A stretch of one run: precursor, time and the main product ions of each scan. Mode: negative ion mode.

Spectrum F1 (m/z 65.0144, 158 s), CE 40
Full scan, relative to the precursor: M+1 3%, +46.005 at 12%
mz,intensity
64.0066,4
65.0144,100

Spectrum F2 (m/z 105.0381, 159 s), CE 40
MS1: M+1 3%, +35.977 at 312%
mz,intensity
58.0290,6
60.0126,2
61.0204,44
76.0397,100
105.0381,39

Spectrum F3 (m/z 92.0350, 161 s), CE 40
mz,intensity
53.0596,2
61.0205,3
71.8924,2
92.0351,100

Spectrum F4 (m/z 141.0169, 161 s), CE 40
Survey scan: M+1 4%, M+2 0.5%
mz,intensity
59.0137,100

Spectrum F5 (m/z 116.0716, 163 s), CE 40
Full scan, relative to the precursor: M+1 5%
mz,intensity
67.5479,1
76.2531,1
76.4064,1
77.1945,1
80.0384,1
89.4086,1
97.6961,1
97.8019,1
103.2819,1
116.0717,100

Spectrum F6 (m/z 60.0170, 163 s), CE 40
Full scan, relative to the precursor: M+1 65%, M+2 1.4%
mz,intensity
60.0171,100

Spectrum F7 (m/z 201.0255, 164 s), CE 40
mz,intensity
59.0137,100
157.0358,9
201.0254,4

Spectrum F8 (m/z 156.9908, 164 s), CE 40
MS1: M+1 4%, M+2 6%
mz,intensity
59.0137,100

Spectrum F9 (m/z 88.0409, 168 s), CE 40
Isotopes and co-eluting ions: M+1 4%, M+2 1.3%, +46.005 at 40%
mz,intensity
55.0706,1
79.4641,2
88.0409,100

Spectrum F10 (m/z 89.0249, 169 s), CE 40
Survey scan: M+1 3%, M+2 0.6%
mz,intensity
53.4543,2
57.6454,2
69.5383,2
71.0139,3
89.0249,100

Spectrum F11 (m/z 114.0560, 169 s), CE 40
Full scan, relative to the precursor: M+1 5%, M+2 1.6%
mz,intensity
68.0505,2
114.0560,100

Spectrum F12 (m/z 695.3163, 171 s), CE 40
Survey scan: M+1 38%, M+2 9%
mz,intensity
59.0137,100
78.9592,5

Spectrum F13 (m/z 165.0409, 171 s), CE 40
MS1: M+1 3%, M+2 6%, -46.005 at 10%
mz,intensity
74.9909,9
91.0227,3
149.0096,100
165.0411,15

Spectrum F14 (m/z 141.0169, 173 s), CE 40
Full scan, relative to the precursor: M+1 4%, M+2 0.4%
mz,intensity
59.0137,100

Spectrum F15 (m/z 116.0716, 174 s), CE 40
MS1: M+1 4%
mz,intensity
64.7011,1
91.8378,2
116.0717,100

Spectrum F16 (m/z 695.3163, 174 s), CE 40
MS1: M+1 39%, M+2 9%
mz,intensity
59.0137,100
60.0170,6
78.9592,5

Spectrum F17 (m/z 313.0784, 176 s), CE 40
mz,intensity
74.9909,24
91.0227,100

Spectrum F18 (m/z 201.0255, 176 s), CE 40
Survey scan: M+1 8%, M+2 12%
mz,intensity
59.0137,100
157.0355,11
201.0244,5

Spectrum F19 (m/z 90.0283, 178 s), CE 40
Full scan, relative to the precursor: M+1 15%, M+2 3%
mz,intensity
50.8737,1
70.4015,1
72.0172,2
74.9910,2
90.0283,100

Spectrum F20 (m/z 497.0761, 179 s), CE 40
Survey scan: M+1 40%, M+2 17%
mz,intensity
59.0136,3
74.9909,6
77.0399,4
89.0433,4
91.0227,17
211.0253,4
266.9641,5
270.9920,4
285.0449,6
328.9800,8
340.9832,44
345.0102,4
349.0397,4
358.9936,10
402.9990,19
419.0303,100
421.0089,14
437.0392,3

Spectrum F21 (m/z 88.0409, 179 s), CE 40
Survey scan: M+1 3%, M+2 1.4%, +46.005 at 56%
mz,intensity
53.5729,1
72.3410,1
73.4750,2
75.7569,1
82.2034,1
88.0409,100

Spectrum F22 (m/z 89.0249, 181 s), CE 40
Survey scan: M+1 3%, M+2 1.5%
mz,intensity
53.9124,2
71.0140,4
87.0089,3
89.0249,100

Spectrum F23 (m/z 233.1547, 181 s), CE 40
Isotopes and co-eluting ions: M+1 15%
mz,intensity
233.1548,100

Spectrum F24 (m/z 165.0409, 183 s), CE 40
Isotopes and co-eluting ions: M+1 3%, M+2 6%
mz,intensity
74.9909,9
91.0226,4
149.0096,100
165.0408,14

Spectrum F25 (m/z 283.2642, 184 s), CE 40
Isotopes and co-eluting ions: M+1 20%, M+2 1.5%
mz,intensity
283.2644,100

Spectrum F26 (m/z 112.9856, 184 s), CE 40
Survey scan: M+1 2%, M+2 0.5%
mz,intensity
68.9958,100
112.9856,9

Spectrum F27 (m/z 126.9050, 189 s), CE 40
mz,intensity
52.4380,1
54.4354,1
55.8622,2
59.8444,1
66.8262,2
85.3641,1
85.7102,1
95.5198,2
107.7579,2
126.9051,100

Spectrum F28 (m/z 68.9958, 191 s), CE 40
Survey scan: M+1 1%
mz,intensity
58.6790,2
68.9958,100

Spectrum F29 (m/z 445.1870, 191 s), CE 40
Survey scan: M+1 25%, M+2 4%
mz,intensity
59.0137,100
355.1681,3

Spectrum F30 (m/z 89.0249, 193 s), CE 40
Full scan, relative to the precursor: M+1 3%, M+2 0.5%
mz,intensity
56.5857,2
58.9688,2
59.7475,2
65.8227,2
66.3412,2
67.6028,2
89.0249,100

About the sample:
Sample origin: Mus musculus
MS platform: Thermo Q Exactive Orbitrap
Extract: 80% methanol
Strain: Rx-GFP knock-in EB5 embryonic stem cell line
Genotype: wild type
Material: embryonic stem cell derived eye organoids
Treatment: none (no isotopic labeling)
Sample: chromatography: HILIC; XBridge BEH Amide (100 x 3.0mm, 3.5um)
Dataset: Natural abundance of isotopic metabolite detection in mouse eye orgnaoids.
